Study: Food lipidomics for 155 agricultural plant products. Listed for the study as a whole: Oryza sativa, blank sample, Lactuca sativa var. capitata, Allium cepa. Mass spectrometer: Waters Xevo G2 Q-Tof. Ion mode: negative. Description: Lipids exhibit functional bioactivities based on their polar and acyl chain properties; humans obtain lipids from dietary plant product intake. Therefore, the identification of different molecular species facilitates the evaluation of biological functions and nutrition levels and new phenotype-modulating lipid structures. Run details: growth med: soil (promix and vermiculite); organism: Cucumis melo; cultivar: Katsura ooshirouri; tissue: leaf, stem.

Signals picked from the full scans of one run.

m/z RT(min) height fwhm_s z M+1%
127.0501 11.65 2.6e2 2 - -
144.8797 11.66 4.3e2 3 - -
754.4307 11.66 3.5e2 2 - -
146.8807 11.66 2.0e2 3 - -
670.4644 11.66 4.6e2 2 - -
691.4482 11.66 3.8e2 2 - -
146.9654 11.67 3.8e2 8 - -
143.9517 11.67 3.5e2 2 - -
756.4400 11.67 2.0e2 3 - -
101.9325 11.67 2.0e2 5 - -
221.8443 11.67 3.8e2 3 - -
732.4513 11.67 2.4e2 2 - -
734.4757 11.67 2.3e2 2 - -
106.0421 11.68 1.9e2 2 - -
672.4800 11.68 3.9e2 2 - -
938.5415 11.68 3.1e2 2 - -
243.9001 11.69 2.2e2 4 - -
322.7182 11.69 5.4e2 2 - -
130.0406 11.69 2.1e2 2 - -
187.9463 11.70 2.6e2 3 - -
167.8782 11.70 2.0e2 2 - -
695.4756 11.70 3.4e2 2 - -
494.1058 11.71 2.0e2 2 - -
123.0565 11.72 2.7e2 2 - -
219.8490 11.72 4.7e2 2 - -
756.4472 11.72 3.4e2 2 - -
144.8830 11.73 4.9e2 7 - -
136.0506 11.73 2.6e2 5 - -
672.4612 11.73 2.4e2 2 - -
732.4404 11.73 3.4e2 4 - -
694.4495 11.74 2.0e2 3 - -
159.8967 11.74 3.3e2 3 - -
697.4773 11.74 2.8e2 3 - -
146.8752 11.75 3.8e2 2 - -
119.9473 11.75 2.3e2 1 - -
320.7156 11.75 4.2e2 2 - -
286.7597 11.75 2.2e2 3 - -
110.0388 11.75 2.0e2 1 - -
670.4542 11.76 6.4e2 6 - -
671.4636 11.76 6.1e2 7 - -
106.0389 11.76 3.9e2 1 - -
107.0253 11.76 2.1e2 3 - -
299.2045 11.76 5.2e2 4 - -
221.8384 11.76 3.0e2 2 - -
219.8453 11.77 3.5e2 2 - -
695.4702 11.77 2.3e2 2 - -
754.4304 11.78 2.7e2 4 - -
670.4434 11.78 4.0e2 2 - -
734.4612 11.78 2.7e2 3 - -
130.0372 11.78 2.1e2 2 - -
693.4568 11.79 6.7e2 3 - -
299.2019 11.79 5.3e2 12 - -
212.8497 11.79 3.4e2 2 - -
195.8108 11.79 3.8e2 9 - -
124.0506 11.79 2.6e2 2 - -
322.7171 11.81 4.7e2 2 - -
673.4800 11.81 4.6e2 2 - -
144.8823 11.81 3.3e2 3 - -
182.8397 11.81 2.4e2 4 - -
695.4596 11.81 3.6e2 3 - -
127.0502 11.81 2.3e2 2 - -
199.8065 11.81 3.6e2 3 - -
697.4845 11.81 3.2e2 3 - -
221.8445 11.82 2.1e2 2 - -
146.9663 11.82 6.0e2 3 - -
219.8426 11.82 4.4e2 2 - -
197.8046 11.83 5.4e2 2 - -
732.4476 11.83 2.5e2 2 - -
300.2110 11.83 2.9e2 1 - -
693.4471 11.84 3.7e2 2 - -
123.0523 11.85 2.4e2 4 - -
257.8236 11.85 2.3e2 1 - -
671.4707 11.86 5.8e2 4 - -
399.9265 11.86 2.5e2 2 - -
672.4603 11.86 2.8e2 3 - -
125.0357 11.86 2.4e2 2 - -
159.9773 11.86 2.2e2 1 - -
134.8933 11.87 2.7e2 2 - -
136.0516 11.87 2.1e2 3 - -
693.4562 11.87 4.1e2 2 - -
148.0502 11.87 2.0e2 3 - -
199.8022 11.88 4.9e2 1 - -
756.4493 11.88 2.1e2 4 - -
134.0316 11.89 2.0e2 2 - -
197.8078 11.89 4.9e2 5 - -
320.7180 11.89 3.6e2 6 - -
322.7184 11.89 3.4e2 4 - -
695.4676 11.90 5.0e2 3 - -
106.0427 11.91 2.8e2 2 - -
160.8871 11.91 3.3e2 1 - -
754.4426 11.91 2.3e2 1 - -
697.4742 11.92 3.4e2 3 - -
670.4615 11.92 4.5e2 5 - -
695.4496 11.92 4.5e2 2 - -
181.9362 11.92 2.2e2 2 - -
754.4262 11.93 2.7e2 2 - -
243.9014 11.93 2.1e2 4 - -
187.9421 11.94 3.1e2 3 - -
691.4367 11.94 4.7e2 6 - -
756.4450 11.94 3.1e2 2 - -
694.4625 11.94 2.1e2 3 - -
672.4808 11.94 2.6e2 2 - -
134.0349 11.95 2.8e2 1 - -
672.4651 11.95 3.9e2 2 - -
195.8084 11.96 4.6e2 2 - -
732.4488 11.97 3.6e2 2 - -
136.0490 11.97 2.9e2 1 - -
734.4728 11.97 2.9e2 2 - -
160.8925 11.97 2.1e2 2 - -
671.4606 11.98 7.0e2 2 - -
221.8435 11.98 3.0e2 4 - -
694.4536 11.98 2.0e2 2 - -
494.1115 11.98 2.8e2 2 - -
148.0515 11.98 2.1e2 5 - -
201.9528 11.99 3.0e2 2 - -
187.9371 11.99 2.1e2 3 - -
139.0072 11.99 1.9e2 2 - -
693.4545 12.00 5.7e2 8 - -
180.8376 12.01 6.4e2 4 - -
197.8054 12.01 5.9e2 4 - -
142.8851 12.01 3.2e2 1 - -
696.4595 12.01 2.7e2 2 - -
257.8174 12.01 2.1e2 2 - -
937.5509 12.01 2.2e2 3 - -
110.0404 12.02 2.6e2 2 - -
320.7182 12.03 3.9e2 5 - -
430.6287 12.03 3.4e2 2 - -
139.0052 12.03 2.5e2 2 - -
694.4551 12.03 2.1e2 2 - -
299.2036 12.03 6.0e2 4 - -
672.4702 12.03 3.4e2 1 - -
158.8931 12.04 5.0e2 1 - -
938.5450 12.04 3.1e2 2 - -
670.4573 12.05 6.1e2 6 - -
322.7184 12.05 4.2e2 2 - -
697.4737 12.05 2.5e2 3 - -
127.0488 12.06 2.0e2 2 - -
106.0387 12.06 2.0e2 6 - -
195.8069 12.07 5.4e2 2 - -
756.4390 12.07 3.1e2 3 - -
197.8095 12.07 5.2e2 3 - -
199.8056 12.07 4.4e2 6 - -
231.9307 12.07 2.7e2 2 - -
144.8820 12.08 5.6e2 13 - -
691.4345 12.08 3.0e2 4 - -
134.8960 12.08 1.9e2 2 - -
243.8968 12.08 2.8e2 2 - -
320.7146 12.08 2.2e2 2 - -
123.0557 12.09 3.3e2 2 - -
146.9674 12.09 7.0e2 2 - -
243.9486 12.09 2.3e2 2 - -
199.8011 12.09 2.2e2 4 - -
219.8492 12.10 2.3e2 2 - -
107.0251 12.10 2.2e2 5 - -
195.8135 12.11 5.5e2 1 - -
754.4300 12.11 2.8e2 2 - -
672.4751 12.11 3.6e2 4 - -
430.6308 12.12 2.7e2 2 - -
123.0514 12.12 2.1e2 1 - -
756.4338 12.12 2.1e2 1 - -
670.4470 12.12 5.9e2 2 - -
324.7185 12.12 2.0e2 1 - -
187.9369 12.13 3.1e2 2 - -
673.4806 12.13 2.6e2 3 - -
134.0320 12.14 2.4e2 4 - -
187.9420 12.14 2.2e2 1 - -
430.6245 12.14 2.0e2 3 - -
691.4438 12.15 4.0e2 2 - -
219.8484 12.15 2.1e2 2 - -
671.4655 12.15 6.7e2 6 - -
322.7146 12.15 6.1e2 2 - -
197.8057 12.16 5.4e2 3 - -
697.4768 12.16 3.8e2 3 - -
162.8905 12.16 2.4e2 5 - -
320.7168 12.16 4.3e2 3 - -
694.4426 12.16 3.2e2 2 - -
101.9311 12.16 2.3e2 5 - -
263.8949 12.17 3.5e2 2 - -
197.8109 12.17 4.5e2 1 - -
160.8914 12.19 2.3e2 1 - -
696.4646 12.19 2.2e2 3 - -
344.1924 12.19 2.0e2 2 - -
137.0370 12.20 2.3e2 4 - -
693.4539 12.21 6.2e2 5 - -
937.5326 12.21 2.4e2 2 1 94
121.0413 12.21 2.2e2 2 - -
106.0390 12.22 2.7e2 2 - -
127.0503 12.22 2.0e2 4 - -
324.7167 12.23 2.6e2 2 - -
197.8078 12.23 7.0e2 8 - -
670.4523 12.24 4.5e2 3 - -
219.8453 12.24 3.3e2 5 - -
138.0217 12.24 2.3e2 2 - -
124.0521 12.24 2.2e2 3 - -
221.8417 12.24 2.5e2 4 - -
243.9019 12.24 2.1e2 5 - -
243.8974 12.25 2.0e2 5 - -
734.4690 12.25 3.0e2 3 - -
299.2011 12.26 6.4e2 8 - -
672.4629 12.26 3.6e2 2 - -
